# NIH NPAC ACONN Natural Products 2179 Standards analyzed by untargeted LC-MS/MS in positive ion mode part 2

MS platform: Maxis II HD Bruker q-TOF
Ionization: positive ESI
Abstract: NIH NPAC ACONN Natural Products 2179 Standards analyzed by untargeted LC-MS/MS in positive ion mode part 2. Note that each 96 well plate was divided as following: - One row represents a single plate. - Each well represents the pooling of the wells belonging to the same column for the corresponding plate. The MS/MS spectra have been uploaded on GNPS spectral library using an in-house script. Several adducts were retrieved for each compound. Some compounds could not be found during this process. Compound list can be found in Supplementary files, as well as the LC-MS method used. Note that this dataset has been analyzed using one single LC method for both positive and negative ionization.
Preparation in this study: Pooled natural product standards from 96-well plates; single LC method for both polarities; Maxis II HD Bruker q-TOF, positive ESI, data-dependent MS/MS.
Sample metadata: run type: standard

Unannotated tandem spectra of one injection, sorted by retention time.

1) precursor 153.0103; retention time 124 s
78.9966  44; 79.0197  29; 90.9489  10; 90.9786  10;
97.0081  100; 101.0134  29; 104.9924  13; 106.9777  17;
108.0615  12; 108.9734  7; 108.9910  29; 109.9712  8;
110.0207  57; 114.1487  9; 123.0088  24; 126.9991  11;
138.9971  8; 140.9628  9; 140.9824  25; 141.0163  37;
141.9915  13; 150.9579  10

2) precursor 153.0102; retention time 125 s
72.9350  10; 78.9965  29; 79.0216  24; 90.9468  6;
97.0081  100; 101.0127  17; 104.9953  8; 108.9754  8;
108.9908  18; 109.0130  15; 110.0174  19; 111.0235  9;
118.0166  7; 123.0091  26; 123.9778  8; 125.0046  5;
132.0164  5; 140.9804  40; 141.0166  25; 141.9901  8;
148.9828  9; 150.9641  6

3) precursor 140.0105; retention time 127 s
70.9769  10; 78.9956  29; 88.9920  25; 90.9892  10;
93.9633  12; 95.0065  9; 97.0074  90; 98.9889  21;
99.0051  100; 104.9606  15; 106.9539  10; 109.9757  8;
110.0089  30; 118.9615  9; 119.0135  12; 122.9700  26;
123.9718  7; 124.9662  35; 125.9716  20; 131.9960  20;
137.9487  10; 140.0133  8

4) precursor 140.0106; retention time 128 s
78.9955  30; 80.9911  20; 92.9730  6; 97.0069  100;
97.9959  5; 99.0030  62; 101.9945  13; 102.9969  5;
105.9637  6; 106.9579  11; 108.9705  9; 109.0028  6;
110.0128  8; 111.9993  9; 116.9505  5; 116.9855  7;
119.0146  19; 120.9781  7; 124.9652  21; 126.9974  10;
127.9703  7; 137.9436  5

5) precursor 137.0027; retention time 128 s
74.9865  3; 76.9809  3; 76.9960  6; 77.9859  21;
81.9967  4; 86.0018  22; 86.9919  66; 87.8974  4;
87.9286  5; 87.9985  3; 89.9237  3; 95.0087  100;
95.9101  3; 95.9995  35; 97.0028  10; 104.0164  42;
105.0199  4; 109.9883  3; 116.0056  29; 116.9876  2;
125.0122  7; 126.9426  4

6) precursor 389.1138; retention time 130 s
98.9761  100; 110.9765  16; 116.9853  65; 134.9954  22;
135.0432  17; 143.0007  15; 154.0621  16; 163.0413  69;
165.0048  17; 167.0705  66; 177.0067  33; 181.0859  22;
219.1033  17; 239.0747  18; 249.1096  18; 250.9662  29;
255.0169  16; 282.0537  15; 311.0909  17; 312.0696  18;
320.1040  84; 329.1039  19

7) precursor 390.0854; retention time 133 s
85.0270  10; 89.0385  9; 117.0377  22; 135.0432  27;
145.0263  17; 163.0394  100; 164.0423  8; 175.0381  7;
193.0501  7; 209.0244  8; 222.0479  14; 229.0415  9;
237.0125  17; 239.0248  12; 251.0268  10; 255.0235  13;
279.0538  7; 282.0591  7; 285.0303  9; 312.0709  18;
315.0354  8; 341.0547  9

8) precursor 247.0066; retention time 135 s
90.9026  8; 97.0088  8; 108.9162  3; 109.9757  3;
125.0018  17; 125.9718  6; 126.9271  11; 127.9906  4;
140.9959  19; 143.0126  44; 143.9825  24; 153.8951  20;
159.0081  100; 168.8958  3; 168.9182  24; 168.9914  34;
171.9049  38; 186.9288  50; 187.0027  65; 187.9298  4;
189.9153  14; 204.9389  4

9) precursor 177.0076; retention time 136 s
76.9952  3; 77.9863  3; 86.0014  31; 86.9931  11;
87.9961  8; 95.0092  100; 96.0061  32; 97.0020  10;
97.9978  2; 104.0149  44; 105.0128  7; 107.0001  7;
108.0086  3; 108.9969  7; 113.0182  3; 116.0074  19;
117.0046  16; 118.0013  13; 125.0109  6; 126.0081  5;
146.0092  4; 147.0089  8

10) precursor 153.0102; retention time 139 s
74.9331  7; 78.9958  7; 79.0150  8; 88.9716  4;
90.9778  9; 92.0110  10; 97.0081  100; 101.0127  19;
104.9598  4; 104.9959  15; 106.9744  10; 108.9906  7;
110.0194  28; 118.0184  4; 120.9928  3; 123.0085  22;
123.9266  4; 132.0130  4; 138.9847  4; 140.9804  11;
141.0171  39; 150.9525  8

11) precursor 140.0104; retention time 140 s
78.9954  55; 80.9926  11; 81.0148  10; 88.9908  8;
90.9895  9; 97.0064  100; 99.0028  58; 101.0069  9;
104.9333  8; 106.0134  9; 106.9809  16; 107.9448  10;
110.0093  33; 117.0167  16; 118.0150  9; 118.1369  15;
118.9932  5; 124.9655  13; 125.9696  9; 126.9792  6;
127.9856  9; 131.9932  8

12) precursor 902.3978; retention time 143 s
71.0486  45; 85.0275  95; 101.0572  6; 129.0555  87;
145.0504  12; 147.0661  81; 164.0926  29; 221.0321  5;
237.0293  31; 255.0873  6; 273.0982  8; 309.1177  37;
314.1570  10; 335.0850  6; 353.0930  7; 371.1015  7;
389.1349  6; 460.2216  34; 461.2211  6; 462.1683  100;
462.6660  21; 499.1503  6

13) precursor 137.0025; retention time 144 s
70.0816  3; 74.9729  4; 77.9870  20; 86.0024  25;
86.9925  100; 87.9258  4; 88.9935  4; 90.9511  5;
93.0578  3; 95.0090  82; 95.9661  4; 95.9985  79;
96.9950  4; 102.9558  4; 104.0149  41; 104.0405  4;
108.0061  5; 110.0237  2; 116.0065  9; 120.9673  6;
123.9517  3; 125.0084  3

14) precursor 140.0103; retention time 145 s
77.0168  6; 78.9985  12; 80.9787  5; 80.9919  16;
88.9913  21; 89.0117  8; 90.9880  11; 93.9779  8;
96.0072  10; 97.0069  100; 99.0032  69; 110.0100  30;
111.9550  6; 113.9524  10; 117.0089  24; 119.0158  10;
122.9696  5; 122.9891  9; 124.9646  35; 125.9787  22;
127.9540  13; 127.9819  15

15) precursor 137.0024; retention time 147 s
76.9978  9; 77.9866  35; 80.0131  3; 82.9582  4;
86.0031  42; 86.9926  100; 87.9278  6; 87.9967  27;
92.9924  5; 94.9001  5; 95.0095  94; 95.1195  4;
95.9985  65; 96.0377  3; 97.0050  10; 99.0027  3;
101.9998  4; 104.0142  64; 116.0060  20; 118.0006  3;
120.9634  8; 125.0122  9

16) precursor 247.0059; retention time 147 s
90.9034  8; 96.9973  5; 99.0040  3; 125.0002  17;
125.9762  5; 126.9244  5; 140.9948  16; 142.9797  6;
143.0132  33; 143.9834  28; 153.8935  19; 159.0074  100;
161.9973  4; 168.9192  36; 168.9916  26; 169.0845  3;
171.9058  33; 173.9016  4; 186.9283  55; 187.0009  35;
189.9148  5; 204.9375  4

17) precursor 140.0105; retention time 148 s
77.0383  6; 78.9973  49; 80.0230  5; 80.9915  14;
88.0336  14; 88.9849  13; 90.9854  6; 93.9848  15;
97.0077  100; 99.0026  85; 104.9605  5; 109.9909  6;
117.0168  7; 118.9940  6; 119.0155  9; 120.0241  7;
122.9855  11; 125.0007  12; 125.9711  9; 127.9899  10;
131.9944  6; 135.0258  7

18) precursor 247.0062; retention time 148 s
90.9029  13; 97.0079  5; 99.0055  4; 108.9130  8;
124.9771  4; 125.0003  26; 126.9245  7; 135.9333  4;
140.9990  18; 143.0110  30; 143.9842  38; 153.8955  29;
159.0070  88; 160.0094  5; 168.9170  39; 168.9923  47;
171.9040  39; 171.9828  10; 186.9294  69; 187.0021  100;
189.9167  12; 204.9398  5

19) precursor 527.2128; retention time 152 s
99.0470  2; 105.0728  3; 107.0871  5; 119.0623  2;
135.0796  2; 145.0056  2; 147.0480  5; 147.0805  3;
159.0074  3; 165.0924  4; 216.0705  3; 237.0637  3;
243.0478  23; 245.0643  9; 328.9950  3; 350.0648  5;
369.0109  2; 370.9653  3; 407.1337  7; 425.1428  100;
426.1479  14; 527.2072  27

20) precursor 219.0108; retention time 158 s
80.9391  4; 95.0521  5; 97.0095  16; 122.9823  7;
125.9716  7; 134.9573  9; 140.9977  12; 143.9281  12;
143.9845  42; 144.0168  4; 145.9814  6; 152.9666  9;
152.9856  9; 155.0226  7; 158.9520  7; 159.0075  100;
165.9702  4; 173.0991  4; 179.0159  5; 200.9983  10;
203.9942  4; 219.0093  5

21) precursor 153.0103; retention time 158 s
74.9304  7; 77.0158  4; 78.9947  25; 88.9943  8;
90.9481  15; 90.9727  5; 97.0089  100; 98.0846  4;
101.0428  7; 104.9582  6; 104.9931  5; 105.0771  9;
106.9699  6; 106.9917  6; 118.0182  6; 122.9694  6;
123.0074  14; 126.9964  4; 137.9165  5; 139.0015  11;
140.9794  15; 141.9880  8

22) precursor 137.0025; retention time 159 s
72.0106  3; 73.9810  3; 77.9877  20; 78.0114  4;
78.9880  6; 86.0013  22; 86.9924  100; 87.9259  5;
88.0017  5; 89.9938  3; 91.9845  3; 95.0085  74;
95.9986  92; 97.0024  9; 97.0328  3; 99.0058  3;
100.9376  3; 104.0141  48; 107.9877  6; 108.0113  3;
116.0076  23; 125.0119  5

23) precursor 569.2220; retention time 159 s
91.0556  2; 135.0781  8; 136.9797  2; 147.0455  4;
159.0068  7; 166.9873  3; 170.9556  5; 172.9956  2;
183.0031  3; 201.0184  4; 210.0473  2; 214.9906  4;
219.0235  5; 243.0646  4; 285.0610  16; 287.0820  7;
359.1602  3; 428.1132  2; 449.1481  3; 467.1540  100;
468.1597  12; 569.2235  32

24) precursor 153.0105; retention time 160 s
72.9371  6; 74.9329  18; 78.9951  32; 79.0181  13;
87.0008  8; 88.9933  16; 90.9790  24; 97.0072  100;
97.0616  8; 101.0129  11; 104.9980  14; 106.9991  9;
110.0186  23; 118.0168  9; 122.9702  11; 123.0087  6;
132.0164  6; 138.9665  6; 139.0025  22; 140.9818  14;
141.0174  11; 141.9386  8

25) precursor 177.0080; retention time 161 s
76.9978  6; 77.9880  5; 86.0030  35; 86.9946  18;
88.0000  8; 91.0560  3; 95.0087  100; 96.0054  33;
97.0039  16; 99.9901  3; 104.0139  56; 105.0130  16;
108.0012  5; 108.9975  9; 116.0058  24; 117.0034  25;
118.0004  11; 119.9916  4; 125.0128  16; 126.0076  13;
146.0102  8; 147.0060  5

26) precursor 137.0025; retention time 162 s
73.9792  5; 76.9508  4; 76.9966  5; 77.9872  30;
78.9902  7; 86.0027  43; 86.9281  4; 86.9924  86;
87.9281  8; 87.9975  8; 91.9852  3; 95.0088  100;
95.9987  95; 97.0012  10; 102.9732  4; 104.0141  87;
105.9989  3; 107.0014  9; 108.0091  5; 116.0056  15;
120.9619  3; 125.0123  13

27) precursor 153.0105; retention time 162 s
70.9594  5; 72.9309  6; 74.9281  6; 78.9976  45;
93.9559  4; 97.0085  100; 101.0144  31; 104.9601  7;
108.9589  5; 108.9905  22; 109.0132  8; 110.0179  20;
117.0739  5; 118.0207  10; 122.9650  9; 123.0106  22;
131.0172  11; 137.9213  4; 140.9752  5; 141.0177  30;
141.9884  23; 150.9633  9

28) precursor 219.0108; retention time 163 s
88.9545  3; 90.9474  4; 97.0070  3; 98.9876  3;
100.9373  3; 102.0456  4; 104.1245  6; 106.0104  3;
121.0654  3; 122.9848  4; 126.9906  5; 131.0545  3;
134.9066  4; 134.9581  7; 138.9411  3; 140.9967  12;
143.9835  33; 145.9779  4; 150.9517  3; 158.9547  3;
159.0086  100; 219.0133  16

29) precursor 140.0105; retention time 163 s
77.9969  6; 78.9962  40; 80.9923  27; 87.9531  7;
95.9830  9; 97.0089  100; 99.0033  59; 99.1038  14;
109.9790  6; 110.9643  12; 115.0204  6; 117.0137  12;
124.9624  16; 125.9914  8; 127.9504  19

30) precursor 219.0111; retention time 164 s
88.9990  4; 89.9330  3; 89.9845  4; 92.9750  5;
93.0774  5; 97.0072  6; 108.9889  4; 110.9911  4;
122.9850  7; 125.9742  4; 140.0117  4; 140.9961  24;
141.9873  5; 142.9787  4; 143.9848  47; 144.9694  7;
158.9554  4; 159.0079  100; 160.9969  3; 168.9501  5;
176.9940  4; 200.9980  9

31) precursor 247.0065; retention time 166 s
90.9031  23; 99.0040  9; 105.9149  5; 108.9135  9;
118.9114  6; 120.9373  5; 125.0013  23; 126.9267  6;
127.0424  8; 140.9976  21; 143.0116  57; 143.9834  39;
144.9368  7; 153.8947  27; 159.0077  63; 168.9196  47;
168.9921  24; 171.9051  62; 186.9295  100; 187.0034  66;
189.9178  21; 204.9411  22

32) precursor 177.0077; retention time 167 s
76.9985  9; 77.9878  5; 79.0216  4; 86.0027  29;
86.9956  6; 87.9933  6; 95.0093  100; 96.0042  19;
97.0036  14; 104.0147  53; 105.0120  10; 107.0004  7;
108.9944  6; 116.0065  22; 117.0044  20; 118.0027  6;
118.9941  3; 125.0131  11; 125.9911  3; 126.0066  5;
146.0112  3; 147.0068  13

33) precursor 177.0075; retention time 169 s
76.9973  7; 77.9848  4; 86.0034  30; 86.9949  22;
87.9302  4; 87.9951  13; 95.0089  100; 95.0838  3;
96.0059  44; 97.0045  10; 104.0145  55; 105.0132  15;
106.0112  3; 108.9972  7; 109.9880  4; 116.0060  18;
117.0048  17; 118.0005  7; 125.0121  5; 126.0093  6;
146.0070  5; 147.0065  9

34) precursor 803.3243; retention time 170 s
217.0514  4; 232.0717  42; 233.0769  7; 250.0789  3;
413.1576  100; 414.1644  17

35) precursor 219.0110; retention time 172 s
79.0212  8; 80.9929  13; 92.9913  3; 93.0728  3;
94.0642  3; 95.0073  6; 97.0057  8; 99.0037  4;
107.9601  5; 117.0005  5; 120.9412  5; 128.0563  3;
130.0802  4; 133.9132  6; 140.9971  21; 143.9293  13;
143.9838  47; 150.9518  5; 159.0083  100; 168.9492  8;
196.9599  4; 203.1521  3

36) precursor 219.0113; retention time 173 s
71.9227  3; 80.9930  3; 87.9969  4; 90.9454  3;
99.0020  3; 120.9958  5; 122.9894  4; 125.9738  8;
134.9546  4; 140.9944  8; 142.9791  3; 143.9329  5;
143.9840  40; 145.9782  7; 146.0081  3; 150.0051  4;
158.9543  8; 159.0086  100; 163.9892  3; 197.0243  3;
204.9903  3; 219.0118  12

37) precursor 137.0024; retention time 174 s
71.0042  2; 74.9710  2; 76.9986  8; 77.9877  22;
78.0487  2; 84.9575  3; 86.0028  56; 86.9460  4;
86.9921  100; 87.9267  5; 88.0012  4; 95.0096  97;
95.9985  69; 97.0049  5; 100.0022  5; 102.0011  3;
104.0145  67; 108.0132  7; 116.0073  7; 118.0034  4;
125.0121  2

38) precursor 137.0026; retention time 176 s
69.9912  2; 74.0104  5; 76.9973  4; 77.9862  28;
78.9968  2; 85.9150  3; 85.9469  2; 85.9824  4;
86.0029  44; 86.9919  78; 87.0213  4; 87.9290  3;
87.9936  3; 89.9980  2; 95.0091  91; 95.9992  100;
97.0029  9; 103.9799  3; 104.0149  40; 105.0047  5;
116.0051  13; 125.0134  5

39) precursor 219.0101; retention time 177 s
93.0688  4; 99.0025  13; 105.0721  4; 107.9609  3;
119.0896  10; 122.9875  7; 134.9525  4; 140.9705  4;
140.9970  17; 142.1247  6; 143.9839  45; 145.9805  11;
148.9909  3; 153.9227  3; 158.9803  3; 159.0091  100;
159.1229  6; 161.0073  7; 168.9484  3; 196.9547  3;
201.0030  4; 219.0130  13

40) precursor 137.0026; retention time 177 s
72.9925  4; 76.9972  11; 77.9891  37; 86.0027  36;
86.9920  94; 87.9282  7; 87.9982  13; 91.9805  5;
93.0772  3; 95.0091  100; 95.9761  7; 95.9981  97;
97.0038  11; 97.9933  4; 102.9524  5; 104.0153  66;
105.0148  4; 106.9969  4; 113.0216  9; 116.0054  9;
118.9456  4; 120.9814  4

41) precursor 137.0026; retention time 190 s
74.0125  5; 77.9873  11; 78.0122  9; 78.9804  7;
85.9719  6; 86.0034  35; 86.9627  6; 86.9922  84;
87.1028  5; 87.9266  10; 88.0005  6; 95.0088  100;
95.9997  62; 99.0049  12; 102.9516  7; 104.0160  38;
105.0217  5; 107.9924  4; 116.0064  26; 116.9961  4;
118.9509  10; 125.0126  20

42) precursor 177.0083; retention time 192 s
76.9976  7; 77.9874  8; 86.0035  31; 86.9926  17;
87.9986  9; 95.0091  100; 96.0058  45; 97.0044  9;
99.9924  3; 102.9509  2; 104.0148  41; 105.0130  12;
108.9940  9; 110.9871  2; 116.0052  30; 117.0055  20;
118.0007  7; 118.9989  2; 125.0110  11; 126.0112  4;
146.0089  8; 147.0051  11

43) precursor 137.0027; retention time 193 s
76.9976  4; 77.9881  34; 79.0167  5; 86.0027  20;
86.9542  4; 86.9919  53; 87.0195  3; 87.9306  6;
87.9913  4; 94.9217  4; 95.0096  100; 95.9989  47;
96.0487  3; 97.0036  27; 99.0082  3; 100.9382  3;
100.9831  5; 104.0156  39; 105.0226  4; 109.8775  3;
116.0090  18; 120.9616  3

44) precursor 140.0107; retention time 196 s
76.9611  7; 78.9976  25; 80.9909  12; 88.9915  8;
90.9700  12; 92.9877  7; 97.0053  56; 98.0010  10;
99.0029  100; 100.9988  10; 106.0105  12; 108.9855  9;
117.0176  6; 119.0163  15; 124.9650  52; 127.9516  8;
137.0142  7

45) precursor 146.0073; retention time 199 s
70.9554  39; 72.9358  49; 77.9790  19; 86.0014  34;
86.9781  17; 86.9929  75; 87.9970  20; 90.9484  100;
95.0077  59; 95.9979  67; 96.9047  14; 97.0041  41;
102.9920  15; 104.0128  36; 104.9937  14; 108.9555  28;
116.0051  21; 116.9109  17; 117.9729  14; 126.9693  17;
134.9209  39; 136.9183  18

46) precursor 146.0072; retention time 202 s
70.9619  15; 76.9993  14; 77.9882  20; 86.0036  50;
86.9945  57; 90.9473  18; 95.0097  98; 95.0481  13;
95.9999  84; 97.0046  17; 100.9833  15; 101.9454  12;
102.9527  14; 104.0152  100; 107.9539  13; 108.9618  22;
116.9092  12; 118.9911  13; 120.9655  15; 125.0093  13;
134.9192  30; 137.9425  13

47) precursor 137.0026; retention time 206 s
71.0068  4; 76.9958  8; 77.9876  32; 85.9636  3;
86.0023  23; 86.9923  68; 87.9262  3; 87.9951  13;
95.0086  93; 95.9990  100; 96.9699  3; 96.9866  5;
97.0026  7; 99.0053  4; 102.9518  4; 104.0146  69;
106.9970  3; 109.9849  3; 116.0067  8; 120.9623  3;
125.0112  7; 134.0179  3

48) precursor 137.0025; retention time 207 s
72.9382  2; 72.9857  2; 76.9974  4; 77.9836  4;
78.9848  3; 86.0016  36; 86.9924  81; 87.0181  3;
87.9996  8; 94.9305  2; 95.0088  65; 95.9985  100;
97.0043  13; 100.0001  2; 100.9870  3; 102.9524  4;
104.0133  49; 105.0049  2; 106.9981  3; 108.0118  3;
116.0064  8; 120.9626  6

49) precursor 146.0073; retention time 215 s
71.9385  5; 77.9725  5; 77.9882  13; 78.0110  6;
79.0216  8; 86.0012  20; 86.9905  34; 87.0846  6;
89.9394  7; 95.0079  100; 95.9979  53; 97.0030  6;
98.0011  9; 101.9477  6; 104.0144  50; 105.0134  7;
107.9872  6; 116.9890  7; 124.9311  5; 125.0108  7;
134.9209  5; 135.9220  6

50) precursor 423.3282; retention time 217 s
93.0713  21; 95.0851  36; 105.0684  29; 107.0846  26;
109.1013  19; 119.0931  28; 121.0993  34; 133.1031  21;
135.1145  24; 143.0854  20; 147.1186  31; 149.1342  20;
159.1185  22; 175.1501  26; 176.1586  22; 239.1771  20;
241.1970  22; 285.1891  52; 307.2395  28; 311.2026  20;
377.3222  26; 423.3283  100

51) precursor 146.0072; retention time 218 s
71.9283  14; 72.9362  25; 77.9885  17; 78.9912  13;
86.0040  48; 86.9909  100; 87.9044  10; 87.9946  24;
95.0080  85; 95.9995  49; 99.0218  17; 104.0138  67;
108.9579  20; 116.0026  21; 116.0232  6; 125.0116  27;
134.9235  26; 138.9710  9

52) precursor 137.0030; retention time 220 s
77.9856  21; 78.9906  7; 80.0078  5; 86.0023  30;
86.9938  87; 87.9278  4; 95.0092  100; 95.9991  65;
97.0043  3; 97.9928  5; 104.0142  45; 107.0063  5;
109.9884  5; 116.0062  14; 116.9702  3; 118.9440  3;
125.0126  12; 134.9206  3

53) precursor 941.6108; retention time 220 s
107.0885  21; 119.0896  15; 135.1131  19; 159.1138  14;
171.1232  23; 173.1434  26; 187.1455  38; 191.1441  40;
201.1651  27; 202.1713  18; 213.1696  17; 279.2247  16;
361.2884  28; 379.2988  64; 380.3076  16; 407.2911  53;
408.3013  19; 425.3009  100; 426.3057  36; 453.2994  78;
469.3227  20; 471.3066  45

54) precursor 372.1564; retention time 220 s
86.9713  16; 95.0071  35; 116.0054  100; 117.0049  18;
121.0210  20; 125.0148  28; 134.9783  54; 137.1009  20;
149.0941  19; 156.9301  17; 159.0621  17; 159.1211  18;
165.0471  19; 212.9968  23; 220.1454  21; 244.0997  19;
250.1505  17; 261.1154  23; 281.1499  19; 281.1947  19;
294.1858  17; 351.1412  18

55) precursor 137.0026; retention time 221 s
74.9776  5; 76.9986  5; 77.9860  19; 78.9874  3;
86.0033  22; 86.9379  4; 86.9922  100; 87.0714  7;
87.9291  4; 87.9896  5; 94.8949  4; 95.0094  82;
95.9986  72; 97.0085  4; 98.9957  4; 101.9964  3;
104.0143  38; 105.9516  3; 106.0078  3; 116.0082  14;
116.9933  3; 125.0139  4

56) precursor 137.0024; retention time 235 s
76.9915  9; 77.9875  9; 82.0066  15; 86.0028  17;
86.0181  8; 86.9919  14; 87.9070  11; 88.9016  5;
95.0113  100; 95.9984  23; 104.0153  32; 107.0070  16;
109.0010  12; 116.0055  29; 118.9258  3; 121.9398  4

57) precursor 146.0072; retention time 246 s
77.9890  26; 85.9984  37; 86.9909  17; 95.0086  100;
95.9859  22; 116.1572  8; 116.9113  9; 117.9979  24

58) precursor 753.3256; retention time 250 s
201.0535  1; 216.0764  7; 217.0829  1; 489.1814  1;
517.1841  1; 527.2000  2; 528.2097  1; 529.2199  3;
530.2266  1; 531.1993  4; 532.2118  4; 533.2034  1;
542.2242  4; 543.1565  1; 543.2383  19; 544.2396  5;
545.2162  3; 546.2224  1; 559.2322  9; 560.2352  4;
561.2409  1; 753.3271  100

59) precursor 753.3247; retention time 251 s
176.0451  1; 201.0562  2; 216.0759  10; 502.2009  1;
511.2084  1; 517.1802  2; 527.2072  3; 528.2137  2;
529.2197  3; 531.2100  4; 532.2042  3; 533.2150  1;
541.2278  1; 542.2260  4; 543.2357  15; 544.2409  5;
545.2227  3; 546.2240  1; 559.2339  11; 560.2391  4;
561.2338  1; 753.3271  100

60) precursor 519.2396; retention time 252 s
150.0726  18; 151.0779  28; 165.0905  56; 186.1070  40;
202.1047  100; 217.0849  20; 217.1279  54; 225.0444  19;
255.0642  44; 271.0967  40; 285.1170  36; 297.1141  21;
313.1115  65; 314.1106  43; 325.1199  17; 329.1447  17;
372.1354  30; 373.1692  24; 383.1646  25; 396.1826  18;
459.2372  24; 519.2411  30
